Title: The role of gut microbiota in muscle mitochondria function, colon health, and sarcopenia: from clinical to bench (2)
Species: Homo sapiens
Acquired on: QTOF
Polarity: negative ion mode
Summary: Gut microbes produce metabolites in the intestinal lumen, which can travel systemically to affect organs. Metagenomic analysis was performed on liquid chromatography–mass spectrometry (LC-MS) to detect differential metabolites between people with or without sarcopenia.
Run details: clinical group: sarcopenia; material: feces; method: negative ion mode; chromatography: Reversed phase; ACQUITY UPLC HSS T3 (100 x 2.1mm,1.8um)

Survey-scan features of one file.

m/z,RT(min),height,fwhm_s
217.850,5.91,3.5e2,15
393.229,5.91,3.3e2,7
511.363,5.91,2.9e2,2
565.282,5.91,9.3e2,4
467.265,5.91,4.4e2,3
405.262,5.91,3.4e2,2
485.219,5.91,3.4e2,5
241.144,5.92,2.9e2,3
511.325,5.93,3.5e2,3
110.984,5.93,3.0e2,4
256.821,5.94,3.0e2,5
605.295,5.95,5.7e2,9
222.833,5.95,3.4e2,8
245.895,5.95,3.4e2,9
417.321,5.95,3.3e2,8
259.816,5.96,1.2e3,72
455.263,5.96,3.6e2,11
268.953,5.96,3.1e2,4
363.942,5.96,3.1e2,5
397.167,5.96,6.6e2,6
220.845,5.96,4.4e2,52
241.793,5.96,2.8e2,3
607.311,5.97,7.0e2,8
325.202,5.97,2.6e2,5
301.201,5.98,1.1e3,3
564.316,5.98,7.9e2,3
437.253,5.98,5.4e2,16
609.327,5.99,5.7e2,3
537.298,5.99,3.9e2,2
243.160,5.99,3.6e2,24
487.196,5.99,2.9e2,3
178.834,6.00,6.0e2,132
482.228,6.00,3.9e2,2
257.082,6.00,3.6e2,4
385.220,6.00,2.8e2,9
393.193,6.01,4.3e2,26
525.251,6.01,4.0e2,8
211.946,6.01,3.4e2,8
485.219,6.01,3.4e2,2
187.096,6.01,5.4e2,5
210.949,6.01,3.1e2,11
453.249,6.01,2.9e2,5
429.247,6.02,4.8e2,12
255.159,6.02,3.3e2,5
311.997,6.02,3.0e2,7
515.266,6.03,4.5e2,5
170.886,6.03,3.6e2,12
224.826,6.03,3.0e2,10
981.016,6.03,2.9e2,5
343.212,6.04,3.7e2,8
486.187,6.04,3.0e2,3
211.134,6.05,9.2e2,3
251.127,6.05,7.4e2,3
239.092,6.05,6.5e2,2
395.243,6.05,5.1e2,4
331.248,6.05,4.5e2,2
330.087,6.05,4.3e2,2
325.201,6.05,3.1e2,4
354.009,6.06,6.8e2,3
407.278,6.06,6.2e2,5
356.005,6.06,4.6e2,2
167.144,6.06,4.4e2,2
277.111,6.06,4.3e2,3
511.300,6.06,4.0e2,3
520.907,6.06,2.9e2,6
513.340,6.06,2.8e2,3
448.306,6.06,1.3e3,3
188.137,6.06,6.0e2,34
258.819,6.06,3.7e2,5
481.278,6.06,3.0e2,10
447.274,6.07,6.5e2,4
467.299,6.07,4.1e2,15
222.832,6.08,2.8e2,2
529.281,6.09,4.5e2,4
363.941,6.09,3.3e2,5
406.268,6.09,2.9e2,2
471.287,6.10,8.0e2,3
628.086,6.10,5.8e2,2
115.077,6.10,4.2e2,2
585.195,6.10,4.0e2,2
305.175,6.11,9.2e2,3
590.112,6.11,7.7e2,3
563.215,6.11,6.5e2,3
566.191,6.11,5.8e2,2
626.089,6.11,5.7e2,3
423.273,6.11,5.2e2,14
592.110,6.11,5.2e2,2
579.240,6.11,4.7e2,2
550.223,6.11,8.0e2,3
341.196,6.11,5.1e2,9
385.222,6.11,3.0e2,3
554.136,6.11,2.8e2,2
509.308,6.11,2.7e2,6
431.264,6.12,3.5e2,6
153.869,6.12,3.0e2,5
228.160,6.13,3.5e2,5
485.218,6.14,3.4e2,3
403.269,6.15,3.7e2,5
158.846,6.16,3.9e2,7
256.822,6.16,3.3e2,2
